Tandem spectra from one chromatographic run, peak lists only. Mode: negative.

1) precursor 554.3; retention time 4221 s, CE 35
intense (> 30 %): 494.3.

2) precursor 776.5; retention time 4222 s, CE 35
intense (> 30 %): 717.6, 716.4. moderate (5–30 %): 687.6.

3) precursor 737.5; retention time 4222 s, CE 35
intense (> 30 %): 687.6. faint (≤ 5 %): 677.6.

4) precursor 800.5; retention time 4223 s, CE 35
intense (> 30 %): 740.4. moderate (5–30 %): 279.3, 620.3. faint (≤ 5 %): 602.4, 713.5, 470.3.

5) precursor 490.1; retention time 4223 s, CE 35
intense (> 30 %): 454.2. faint (≤ 5 %): 455.2, 452.2.

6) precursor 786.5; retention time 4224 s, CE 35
intense (> 30 %): 699.5. moderate (5–30 %): 419.4, 417.3, 415.3. faint (≤ 5 %): 283.4, 437.3, 281.4.

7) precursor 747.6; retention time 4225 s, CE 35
intense (> 30 %): 689.8, 689.1. faint (≤ 5 %): 687.6.

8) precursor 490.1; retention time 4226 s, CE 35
intense (> 30 %): 454.2.

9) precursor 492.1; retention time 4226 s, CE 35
intense (> 30 %): 456.3, 454.2. moderate (5–30 %): 455.3. faint (≤ 5 %): 295.3.

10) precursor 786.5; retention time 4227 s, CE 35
intense (> 30 %): 699.5. moderate (5–30 %): 419.4, 283.4. faint (≤ 5 %): 417.2, 437.3, 279.3.

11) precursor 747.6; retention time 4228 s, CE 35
intense (> 30 %): 689.6. moderate (5–30 %): 688.7.

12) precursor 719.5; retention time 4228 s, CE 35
intense (> 30 %): 659.6.

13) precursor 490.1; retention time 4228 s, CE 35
intense (> 30 %): 454.2. moderate (5–30 %): 455.2. faint (≤ 5 %): 222.9, 452.3, 421.1.

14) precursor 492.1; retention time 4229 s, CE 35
intense (> 30 %): 456.3, 454.2. moderate (5–30 %): 455.6.

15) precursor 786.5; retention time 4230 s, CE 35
intense (> 30 %): 699.4. moderate (5–30 %): 419.3, 283.4, 417.4. faint (≤ 5 %): 437.4, 415.2, 281.3.

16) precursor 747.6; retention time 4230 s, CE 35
intense (> 30 %): 689.7. moderate (5–30 %): 688.6.

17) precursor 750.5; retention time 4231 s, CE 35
intense (> 30 %): 692.5, 691.5.

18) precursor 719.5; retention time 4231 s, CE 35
intense (> 30 %): 659.6.

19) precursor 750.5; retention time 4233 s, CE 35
intense (> 30 %): 692.6. moderate (5–30 %): 691.5, 690.4.

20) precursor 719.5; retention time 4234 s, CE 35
intense (> 30 %): 659.6.

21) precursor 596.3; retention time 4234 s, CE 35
intense (> 30 %): 536.4, 518.4. moderate (5–30 %): 293.3, 532.3, 535.7, 447.3. faint (≤ 5 %): 315.2, 473.1, 307.3, 578.2.

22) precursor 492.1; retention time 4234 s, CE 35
intense (> 30 %): 456.3, 454.2. moderate (5–30 %): 455.5. faint (≤ 5 %): 418.4, 295.2.

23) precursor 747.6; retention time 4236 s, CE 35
intense (> 30 %): 688.6. moderate (5–30 %): 687.7.

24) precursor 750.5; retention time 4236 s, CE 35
intense (> 30 %): 691.5. moderate (5–30 %): 690.5.

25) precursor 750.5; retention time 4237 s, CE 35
intense (> 30 %): 692.5. moderate (5–30 %): 691.6. faint (≤ 5 %): 693.1.

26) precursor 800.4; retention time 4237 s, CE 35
intense (> 30 %): 279.3, 740.5, 620.5, 476.3. moderate (5–30 %): 518.4, 602.4, 560.3, 638.3. faint (≤ 5 %): 280.1, 713.7, 741.3.

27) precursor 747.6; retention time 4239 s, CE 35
intense (> 30 %): 687.6.

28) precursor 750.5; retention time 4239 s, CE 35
intense (> 30 %): 691.5, 690.5.

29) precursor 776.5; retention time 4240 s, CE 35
intense (> 30 %): 716.5.

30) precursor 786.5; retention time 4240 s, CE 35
intense (> 30 %): 699.4, 700.5. moderate (5–30 %): 419.2, 283.3, 420.3. faint (≤ 5 %): 415.4, 417.4, 416.7, 437.2.

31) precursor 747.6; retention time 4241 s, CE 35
intense (> 30 %): 687.6.

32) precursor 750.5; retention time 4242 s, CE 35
intense (> 30 %): 690.5, 689.8.

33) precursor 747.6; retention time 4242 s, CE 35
intense (> 30 %): 688.6, 687.7.

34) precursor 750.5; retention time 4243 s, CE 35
intense (> 30 %): 691.6. moderate (5–30 %): 690.6.

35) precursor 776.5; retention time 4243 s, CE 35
intense (> 30 %): 716.5.

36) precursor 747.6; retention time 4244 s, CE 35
intense (> 30 %): 687.6.

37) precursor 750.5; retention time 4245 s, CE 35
intense (> 30 %): 690.5, 689.9.

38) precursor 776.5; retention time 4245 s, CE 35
intense (> 30 %): 716.4.

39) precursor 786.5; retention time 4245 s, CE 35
intense (> 30 %): 699.5, 700.4. moderate (5–30 %): 419.3, 283.4, 420.4. faint (≤ 5 %): 417.4, 418.6, 415.3.

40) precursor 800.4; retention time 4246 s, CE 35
intense (> 30 %): 740.4, 476.4, 279.2, 620.3, 518.4. moderate (5–30 %): 602.5, 713.5, 687.8. faint (≤ 5 %): 638.3.

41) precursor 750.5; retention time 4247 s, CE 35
intense (> 30 %): 690.5, 689.8. moderate (5–30 %): 689.0.

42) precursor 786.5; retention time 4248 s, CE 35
intense (> 30 %): 699.5, 700.4. moderate (5–30 %): 419.3, 417.3, 283.4. faint (≤ 5 %): 415.2, 420.4, 279.4, 437.3, 281.3.

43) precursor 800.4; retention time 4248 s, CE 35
intense (> 30 %): 740.4, 476.4, 279.3, 620.4. moderate (5–30 %): 518.4, 602.5, 739.8, 687.8. faint (≤ 5 %): 560.6, 713.5.

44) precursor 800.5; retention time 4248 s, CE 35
intense (> 30 %): 740.4, 279.3, 620.3, 476.3. moderate (5–30 %): 602.5, 518.3. faint (≤ 5 %): 713.6, 638.3.

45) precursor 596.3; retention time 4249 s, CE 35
intense (> 30 %): 536.3, 518.3. moderate (5–30 %): 293.3, 535.6, 532.3, 447.4. faint (≤ 5 %): 550.2, 473.3, 560.1.

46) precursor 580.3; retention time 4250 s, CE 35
intense (> 30 %): 520.3. moderate (5–30 %): 534.3.

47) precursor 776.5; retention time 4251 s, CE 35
intense (> 30 %): 717.6. moderate (5–30 %): 716.7, 687.7.

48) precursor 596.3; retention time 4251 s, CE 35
intense (> 30 %): 536.2, 518.3. moderate (5–30 %): 293.3, 532.3, 473.3. faint (≤ 5 %): 447.2, 307.4.

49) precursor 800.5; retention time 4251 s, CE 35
intense (> 30 %): 740.4. moderate (5–30 %): 620.4, 476.4, 279.3, 518.3. faint (≤ 5 %): 713.5, 560.4.

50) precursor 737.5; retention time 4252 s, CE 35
intense (> 30 %): 687.6.

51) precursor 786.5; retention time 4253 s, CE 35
intense (> 30 %): 699.4. moderate (5–30 %): 419.3, 283.4, 417.3. faint (≤ 5 %): 281.4, 437.3.

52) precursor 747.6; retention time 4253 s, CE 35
intense (> 30 %): 689.6. moderate (5–30 %): 689.0.

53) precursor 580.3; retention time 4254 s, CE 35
intense (> 30 %): 520.4. moderate (5–30 %): 534.3.

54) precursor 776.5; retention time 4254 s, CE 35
intense (> 30 %): 717.5, 716.8. moderate (5–30 %): 687.6.

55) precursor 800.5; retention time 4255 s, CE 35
intense (> 30 %): 740.4. moderate (5–30 %): 279.3, 620.4, 476.3. faint (≤ 5 %): 638.3, 518.3.

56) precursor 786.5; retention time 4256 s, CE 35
intense (> 30 %): 699.4. moderate (5–30 %): 419.4, 283.4, 417.3. faint (≤ 5 %): 437.3, 415.3.

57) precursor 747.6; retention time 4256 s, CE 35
intense (> 30 %): 689.6, 688.8.

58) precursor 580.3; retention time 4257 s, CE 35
intense (> 30 %): 520.3, 534.4.

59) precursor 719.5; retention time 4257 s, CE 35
intense (> 30 %): 659.6.

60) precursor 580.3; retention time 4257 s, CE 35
intense (> 30 %): 522.4. moderate (5–30 %): 521.6.

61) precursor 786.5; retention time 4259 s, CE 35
intense (> 30 %): 699.5. moderate (5–30 %): 419.3, 283.3, 417.4. faint (≤ 5 %): 281.3, 437.2, 415.3.

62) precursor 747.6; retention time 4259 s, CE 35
intense (> 30 %): 689.7, 688.8.

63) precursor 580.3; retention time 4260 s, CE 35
intense (> 30 %): 522.4. moderate (5–30 %): 521.4.

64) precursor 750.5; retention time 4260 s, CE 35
intense (> 30 %): 692.6, 691.6. moderate (5–30 %): 690.5.

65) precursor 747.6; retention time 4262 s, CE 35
intense (> 30 %): 688.6. moderate (5–30 %): 687.6.

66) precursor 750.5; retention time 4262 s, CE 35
intense (> 30 %): 691.5, 690.4.

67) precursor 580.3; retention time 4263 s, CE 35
intense (> 30 %): 522.3. moderate (5–30 %): 521.3. faint (≤ 5 %): 536.4.

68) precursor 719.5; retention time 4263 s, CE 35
intense (> 30 %): 659.6.

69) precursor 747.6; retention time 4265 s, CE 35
intense (> 30 %): 687.6.

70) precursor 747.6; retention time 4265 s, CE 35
intense (> 30 %): 688.6, 687.6.

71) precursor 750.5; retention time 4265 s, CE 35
intense (> 30 %): 691.5. moderate (5–30 %): 690.6.

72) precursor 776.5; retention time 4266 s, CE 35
intense (> 30 %): 716.4.

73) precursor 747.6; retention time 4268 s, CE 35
intense (> 30 %): 687.6.

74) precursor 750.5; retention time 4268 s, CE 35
intense (> 30 %): 690.5, 689.8. moderate (5–30 %): 688.9.

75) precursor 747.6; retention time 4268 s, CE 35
intense (> 30 %): 688.6. moderate (5–30 %): 687.8.

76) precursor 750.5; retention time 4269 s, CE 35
intense (> 30 %): 691.5, 690.5.

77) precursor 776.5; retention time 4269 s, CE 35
intense (> 30 %): 716.5.

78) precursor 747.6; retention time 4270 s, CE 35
intense (> 30 %): 687.6.

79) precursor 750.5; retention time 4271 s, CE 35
intense (> 30 %): 690.5, 689.7.

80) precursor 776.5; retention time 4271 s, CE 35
intense (> 30 %): 716.5.

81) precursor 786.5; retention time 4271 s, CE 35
intense (> 30 %): 699.5, 700.4. moderate (5–30 %): 419.3, 283.4, 417.3. faint (≤ 5 %): 437.4, 415.3, 281.4, 420.3.

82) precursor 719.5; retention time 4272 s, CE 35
intense (> 30 %): 659.5.

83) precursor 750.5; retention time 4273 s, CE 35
intense (> 30 %): 690.5, 689.8.

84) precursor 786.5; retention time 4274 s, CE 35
intense (> 30 %): 699.4, 700.5. moderate (5–30 %): 419.3, 417.4, 283.4. faint (≤ 5 %): 437.4, 420.4.

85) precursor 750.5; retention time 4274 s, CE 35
intense (> 30 %): 692.5. moderate (5–30 %): 691.8, 690.5.

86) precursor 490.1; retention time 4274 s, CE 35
intense (> 30 %): 454.2.

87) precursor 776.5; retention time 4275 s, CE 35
intense (> 30 %): 717.5, 716.5. moderate (5–30 %): 687.5.

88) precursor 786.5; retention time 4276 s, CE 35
intense (> 30 %): 699.5, 700.4. moderate (5–30 %): 419.2, 283.1, 417.3, 420.4. faint (≤ 5 %): 437.3.

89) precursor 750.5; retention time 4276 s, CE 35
intense (> 30 %): 692.5. moderate (5–30 %): 691.5.

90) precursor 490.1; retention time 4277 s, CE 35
intense (> 30 %): 454.2.

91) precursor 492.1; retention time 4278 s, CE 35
intense (> 30 %): 456.3, 454.2. moderate (5–30 %): 455.4.

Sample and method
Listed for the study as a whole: food metagenome, blank sample
Mass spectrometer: LTQ-FT (Thermo Fisher Scientific)
Run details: organism: food metagenome; food: Bread
Title: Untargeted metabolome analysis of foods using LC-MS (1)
